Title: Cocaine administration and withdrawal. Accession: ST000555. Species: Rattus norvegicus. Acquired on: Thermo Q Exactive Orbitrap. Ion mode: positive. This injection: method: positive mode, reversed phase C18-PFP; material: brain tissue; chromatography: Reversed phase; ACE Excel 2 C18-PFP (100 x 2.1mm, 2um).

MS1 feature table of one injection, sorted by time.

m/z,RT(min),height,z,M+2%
865.1,3.93,3.1e4,1,-
513.9,3.93,6.8e4,-,-
845.6,3.93,5.4e4,-,-
843.1,3.93,4.9e4,-,-
832.3,3.93,4.8e4,-,-
983.4,3.93,4.7e4,-,-
976.6,3.93,4.1e4,-,-
818.6,3.93,3.0e4,-,-
147.0,3.94,1.5e5,1,-
964.1,3.94,7.1e4,1,-
972.7,3.94,7.0e4,-,-
224.1,3.94,4.7e4,-,-
970.1,3.94,4.3e4,-,-
967.6,3.94,3.8e4,-,-
797.5,3.94,3.8e4,1,-
958.0,3.94,3.4e4,-,-
159.2,3.95,5.6e4,-,-
795.2,3.95,5.0e4,1,-
977.3,3.95,3.9e4,-,-
942.8,3.95,3.7e4,-,-
909.8,3.95,3.4e4,1,-
975.4,3.95,3.4e4,-,-
293.0,3.96,1.2e5,-,-
997.1,3.96,9.3e4,1,-
886.9,3.96,8.7e4,1,-
129.2,3.96,6.5e4,-,-
164.1,3.96,6.4e4,-,-
146.3,3.96,5.0e4,-,-
177.1,3.96,4.9e4,-,-
890.8,3.96,4.5e4,-,-
789.7,3.96,4.3e4,-,-
785.7,3.96,4.1e4,-,-
191.2,3.96,4.1e4,-,-
694.5,3.96,3.9e4,1,-
927.2,3.96,3.6e4,-,-
276.1,3.96,3.6e4,-,-
814.1,3.96,3.5e4,-,-
895.1,3.96,3.3e4,-,-
942.4,3.96,3.2e4,-,-
902.8,3.96,1.1e5,1,-
306.2,3.96,1.0e5,1,-
901.8,3.96,8.0e4,-,-
891.3,3.96,5.9e4,1,-
900.1,3.96,5.3e4,-,-
536.0,3.96,5.0e4,1,-
900.9,3.96,5.0e4,-,-
907.4,3.96,4.3e4,1,-
906.4,3.96,4.1e4,-,-
971.5,3.96,3.6e4,-,-
888.3,3.96,3.4e4,1,-
840.4,3.96,3.4e4,-,-
866.5,3.96,3.1e4,-,-
524.9,3.97,9.0e4,-,-
903.3,3.97,6.8e4,-,-
987.2,3.97,6.7e4,1,-
318.2,3.97,6.0e4,-,-
317.2,3.97,5.7e4,-,-
897.5,3.97,5.3e4,-,-
986.4,3.97,4.9e4,-,-
896.5,3.97,4.8e4,-,-
294.2,3.98,4.8e4,-,-
853.4,3.98,4.6e4,-,-
516.2,3.98,3.5e4,1,-
914.1,3.98,3.4e4,-,-
203.1,3.98,7.9e4,-,-
305.1,3.98,6.5e4,-,-
779.1,3.98,4.5e4,-,-
225.1,3.98,4.1e4,-,-
101.2,3.99,3.5e4,-,-
95.3,4.00,7.6e4,-,-
538.4,4.00,6.3e4,-,-
558.0,4.00,6.2e4,-,-
242.0,4.00,5.4e4,-,-
875.4,4.00,4.5e4,1,-
547.4,4.00,3.9e4,-,-
299.3,4.02,6.3e4,-,-
298.2,4.02,9.6e4,-,-
768.6,4.03,3.5e4,-,-
786.1,4.03,3.4e4,-,-
568.8,4.04,7.9e4,-,-
391.0,4.04,6.0e4,-,-
580.0,4.04,4.8e4,-,-
570.4,4.04,3.8e4,-,-
116.2,4.05,8.3e4,-,-
560.3,4.05,4.4e4,-,-
569.4,4.05,3.6e4,-,-
956.1,4.05,3.1e4,-,-
957.8,4.05,7.3e4,1,-
870.2,4.05,5.1e4,1,-
957.1,4.06,5.8e4,-,-
951.8,4.06,5.7e4,-,-
206.1,4.06,4.5e4,-,-
917.0,4.07,7.4e4,-,-
764.8,4.07,3.9e4,-,-
876.0,4.07,3.1e4,-,-
405.8,4.07,1.2e5,-,-
407.3,4.07,4.8e4,-,-
764.3,4.07,4.4e4,-,-
850.1,4.07,4.2e4,-,-
592.2,4.07,4.0e4,-,-
582.5,4.07,3.4e4,-,-
852.4,4.07,3.3e4,-,-
882.7,4.07,3.2e4,-,-
815.9,4.08,7.1e4,1,-
807.5,4.08,4.7e4,1,-
974.9,4.08,4.1e4,-,-
851.8,4.08,4.1e4,-,-
849.4,4.08,3.4e4,-,-
816.3,4.09,1.1e5,-,-
363.0,4.10,4.5e4,-,-
362.0,4.10,3.3e4,-,-
161.0,4.10,1.1e5,-,-
129.2,4.10,8.9e4,-,-
300.2,4.10,6.4e4,-,-
201.0,4.10,6.0e4,-,-
937.0,4.10,4.8e4,-,-
155.1,4.10,4.5e4,-,-
840.4,4.10,3.9e4,-,-
621.4,4.11,1.6e5,-,-
420.4,4.11,1.5e5,-,-
612.7,4.11,5.7e4,-,-
614.2,4.11,4.6e4,1,-
331.2,4.11,3.8e4,-,-
170.2,4.11,3.8e4,-,-
301.3,4.11,3.8e4,-,-
403.4,4.11,3.4e4,1,-
861.4,4.12,3.9e4,-,-
211.3,4.12,1.4e5,-,-
186.9,4.12,9.5e4,-,-
194.2,4.12,4.9e4,-,-
326.1,4.12,4.5e4,-,-
867.4,4.12,4.0e4,1,-
852.8,4.12,3.7e4,-,-
970.0,4.12,3.2e4,-,-
841.4,4.13,1.4e5,-,-
847.9,4.13,1.2e5,1,-
859.0,4.13,7.6e4,1,-
991.9,4.13,4.8e4,-,-
858.1,4.13,4.8e4,-,-
955.7,4.13,4.4e4,-,-
826.5,4.13,4.0e4,1,-
862.1,4.13,3.9e4,1,-
751.0,4.13,3.3e4,-,-
435.1,4.14,1.2e5,-,-
643.5,4.14,1.2e5,-,-
913.8,4.14,1.1e5,-,-
914.8,4.14,1.1e5,-,-
927.9,4.14,1.0e5,1,-
913.3,4.14,1.0e5,-,-
644.2,4.14,9.2e4,-,-
923.1,4.14,6.4e4,-,-
930.8,4.14,6.4e4,-,-
921.9,4.14,6.0e4,-,-
934.4,4.14,4.4e4,-,-
278.0,4.14,4.2e4,-,-
947.4,4.14,4.2e4,-,-
818.2,4.14,3.6e4,-,-
750.6,4.14,3.6e4,-,-
887.8,4.14,3.4e4,-,-
626.2,4.14,3.3e4,-,-
429.4,4.14,3.2e4,-,-
893.5,4.14,3.1e4,-,-
915.8,4.15,1.4e5,-,-
916.6,4.15,1.4e5,1,-
981.3,4.15,1.4e5,1,-
813.2,4.15,1.1e5,1,-
925.8,4.15,1.0e5,1,-
994.6,4.15,9.9e4,-,-
894.3,4.15,9.3e4,1,-
983.0,4.15,7.2e4,-,-
818.6,4.15,6.7e4,1,-
996.7,4.15,6.7e4,1,-
921.2,4.15,6.2e4,-,-
855.3,4.15,6.1e4,1,-
635.0,4.15,4.9e4,-,-
941.6,4.15,4.7e4,-,-
832.1,4.15,4.6e4,1,-
899.4,4.15,4.1e4,-,-
208.0,4.15,4.0e4,-,-
900.1,4.15,3.9e4,1,-
792.6,4.15,3.8e4,-,-
886.4,4.15,3.8e4,-,-
799.6,4.15,3.3e4,-,-
936.4,4.15,3.1e4,-,-
874.1,4.15,1.3e5,-,-
988.9,4.15,1.2e5,1,27
843.5,4.15,1.0e5,-,-
878.8,4.15,5.8e4,-,-
881.6,4.15,5.4e4,-,-
922.5,4.15,4.6e4,-,-
977.2,4.15,4.3e4,-,-
839.4,4.15,3.6e4,-,-
830.7,4.15,3.6e4,-,-
874.6,4.15,3.5e4,-,-
993.7,4.15,3.0e4,-,-
879.3,4.16,8.9e4,-,-
845.1,4.16,6.6e4,-,-
829.4,4.16,4.7e4,-,-
842.6,4.16,4.4e4,-,-
877.0,4.16,3.9e4,-,-
844.0,4.16,3.5e4,-,-
819.1,4.16,3.3e4,-,-
665.5,4.17,1.2e5,1,-
426.3,4.17,8.4e4,1,12
444.0,4.17,4.7e4,-,-
432.6,4.17,4.5e4,1,-
980.5,4.17,4.3e4,-,-
903.1,4.17,4.2e4,-,-
445.0,4.17,4.1e4,-,-
869.2,4.17,4.0e4,-,-
985.7,4.17,3.9e4,-,-
668.0,4.17,3.9e4,-,-
438.4,4.17,3.5e4,-,-
346.2,4.18,6.5e4,-,-
347.2,4.18,3.3e4,-,-
298.2,4.18,8.1e4,-,-
315.1,4.18,8.0e4,-,-
299.2,4.18,5.9e4,-,-
316.1,4.18,4.4e4,-,-
730.0,4.18,3.0e4,-,-
811.0,4.19,1.1e5,-,-
447.3,4.19,3.9e4,-,-
785.1,4.19,3.6e4,-,-
942.5,4.20,1.2e5,1,-
813.6,4.20,6.2e4,-,-
453.1,4.20,5.4e4,-,-
785.8,4.20,3.8e4,-,-
921.7,4.20,3.6e4,-,-
680.4,4.20,3.2e4,-,-
805.8,4.20,1.3e5,1,-
862.8,4.20,5.7e4,1,-
827.3,4.20,5.6e4,-,-
888.3,4.20,5.2e4,1,-
821.0,4.20,4.0e4,1,-
878.5,4.20,3.6e4,-,-
460.0,4.20,3.6e4,-,-
885.0,4.20,3.3e4,-,-
224.2,4.21,7.0e4,-,-
885.5,4.21,6.6e4,1,-
824.3,4.21,5.6e4,1,-
812.6,4.21,5.1e4,-,-
710.2,4.21,4.8e4,-,-
887.6,4.21,4.7e4,-,-
876.0,4.21,4.4e4,-,-
300.3,4.21,3.8e4,-,-
795.9,4.21,3.2e4,-,-
709.5,4.22,1.2e5,-,-
467.7,4.22,7.3e4,-,-
480.9,4.22,6.7e4,-,-
473.4,4.22,5.8e4,1,-
462.0,4.22,5.8e4,-,-
947.1,4.22,5.5e4,1,-
885.9,4.22,4.9e4,1,-
882.6,4.22,4.4e4,1,-
984.6,4.22,4.0e4,-,-
711.9,4.22,4.0e4,-,-
972.4,4.22,3.9e4,1,-
953.1,4.23,1.0e5,1,-
872.5,4.23,8.9e4,-,-
946.5,4.23,7.3e4,-,-
954.7,4.23,7.2e4,1,-
480.5,4.23,6.1e4,1,-
953.8,4.23,4.6e4,-,-
980.4,4.23,3.1e4,-,-
960.9,4.23,3.1e4,1,-
931.7,4.24,6.8e4,-,-
286.3,4.24,6.6e4,-,-
949.7,4.24,6.6e4,1,-
294.3,4.24,4.7e4,-,-
869.1,4.24,3.5e4,-,-
961.6,4.24,3.4e4,1,-
287.2,4.24,3.3e4,-,-
944.9,4.24,3.2e4,-,-
482.4,4.24,8.0e4,-,-
476.9,4.24,7.8e4,-,-
999.0,4.24,6.3e4,-,-
951.0,4.24,5.9e4,-,-
999.4,4.25,1.3e5,-,-
731.5,4.25,1.2e5,1,-
495.5,4.25,1.0e5,1,-
488.1,4.25,6.6e4,1,-
494.5,4.25,6.4e4,-,-
391.1,4.25,4.2e4,-,-
330.1,4.25,3.8e4,-,-
392.1,4.25,3.2e4,-,-
491.4,4.27,7.9e4,-,-
510.0,4.27,6.9e4,-,-
914.2,4.27,6.8e4,-,-
497.1,4.27,6.8e4,1,-
510.6,4.27,5.7e4,-,-
504.4,4.27,3.2e4,-,-
502.3,4.28,4.1e4,-,-
774.0,4.28,3.2e4,-,-
893.7,4.28,3.1e4,-,-
891.1,4.29,3.5e4,1,-
524.9,4.29,9.6e4,-,-
506.0,4.29,9.1e4,-,-
511.7,4.29,8.5e4,1,-
917.0,4.29,7.7e4,1,-
518.5,4.29,6.1e4,-,-
973.9,4.29,4.2e4,-,-
517.4,4.30,8.2e4,-,-
977.4,4.30,7.2e4,1,-
966.1,4.30,4.3e4,-,-
984.1,4.30,3.2e4,1,-
95.3,4.31,9.0e4,-,-
526.6,4.31,7.1e4,1,-
966.8,4.31,6.9e4,-,-
521.3,4.31,3.7e4,-,-
324.1,4.31,3.6e4,-,-
240.1,4.31,3.1e4,-,-
532.1,4.31,8.8e4,1,-
307.2,4.31,8.4e4,1,-
539.4,4.31,7.7e4,1,-
875.6,4.31,4.7e4,-,-
977.7,4.31,4.1e4,-,-
889.5,4.31,4.0e4,-,-
323.4,4.31,3.7e4,-,-
520.5,4.32,5.5e4,-,-
526.2,4.32,4.9e4,-,-
797.4,4.33,7.8e4,-,-
943.6,4.33,4.8e4,-,-
535.1,4.33,4.5e4,-,-
863.9,4.33,3.5e4,-,-
554.0,4.33,9.1e4,-,-
541.3,4.33,9.0e4,1,13
546.7,4.33,7.9e4,-,-
547.8,4.33,7.3e4,-,-
535.5,4.33,6.2e4,-,-
821.9,4.33,4.7e4,-,-
945.0,4.33,4.1e4,-,-
937.2,4.33,3.8e4,-,-
819.8,4.34,7.5e4,-,-
936.5,4.34,6.5e4,-,-
939.0,4.34,5.9e4,1,-
206.8,4.34,5.3e4,-,-
876.5,4.34,5.2e4,-,-
801.0,4.34,5.1e4,-,-
966.5,4.34,4.3e4,-,-
878.8,4.34,4.3e4,-,-
992.0,4.34,4.3e4,-,-
802.5,4.34,3.1e4,-,-
837.7,4.35,6.3e4,-,-
922.3,4.35,5.8e4,1,-
969.4,4.35,5.5e4,-,-
865.4,4.36,1.1e5,-,-
568.9,4.36,8.9e4,-,-
561.5,4.36,8.8e4,1,-
550.1,4.36,7.9e4,1,-
886.4,4.36,6.5e4,-,-
555.7,4.36,6.0e4,-,-
845.5,4.36,5.8e4,-,-
964.8,4.36,5.2e4,-,-
929.2,4.36,4.5e4,-,-
832.8,4.36,4.4e4,-,-
866.1,4.36,4.1e4,1,-
841.5,4.36,3.9e4,-,-
843.2,4.36,3.3e4,-,-
959.7,4.36,3.2e4,-,-
965.2,4.36,5.8e4,-,-
570.4,4.37,7.3e4,1,-
935.8,4.37,5.5e4,-,-
206.2,4.37,5.0e4,-,-
960.2,4.37,4.4e4,-,-
994.4,4.37,4.4e4,-,-
827.0,4.37,4.3e4,-,-
853.2,4.37,3.6e4,-,-
328.2,4.37,3.3e4,-,-
855.2,4.37,3.1e4,-,-
564.7,4.38,7.0e4,-,-
583.5,4.38,6.3e4,1,-
576.1,4.38,5.8e4,-,-
577.2,4.38,5.8e4,-,-
819.1,4.38,5.7e4,-,-
967.5,4.38,5.4e4,-,-
888.9,4.38,5.3e4,-,-
840.4,4.38,4.7e4,-,-
956.1,4.38,4.6e4,-,-
204.9,4.38,8.6e4,-,-
889.7,4.38,5.4e4,-,-
598.1,4.39,8.2e4,-,-
452.1,4.39,7.0e4,-,-
590.8,4.39,6.4e4,-,-
927.0,4.39,6.4e4,-,-
989.9,4.39,6.3e4,-,-
231.0,4.39,5.4e4,-,-
579.4,4.39,4.5e4,-,-
453.4,4.39,4.3e4,-,-
976.6,4.39,3.9e4,1,-
902.5,4.39,3.8e4,-,-
228.2,4.39,3.6e4,-,-
987.2,4.39,3.5e4,-,-
242.0,4.40,9.7e4,-,-
982.5,4.40,8.1e4,-,-
937.8,4.40,6.8e4,-,-
585.1,4.40,6.0e4,-,-
103.2,4.40,5.3e4,-,-
981.5,4.40,5.1e4,-,-
879.2,4.40,4.9e4,-,-
922.9,4.40,4.3e4,1,-
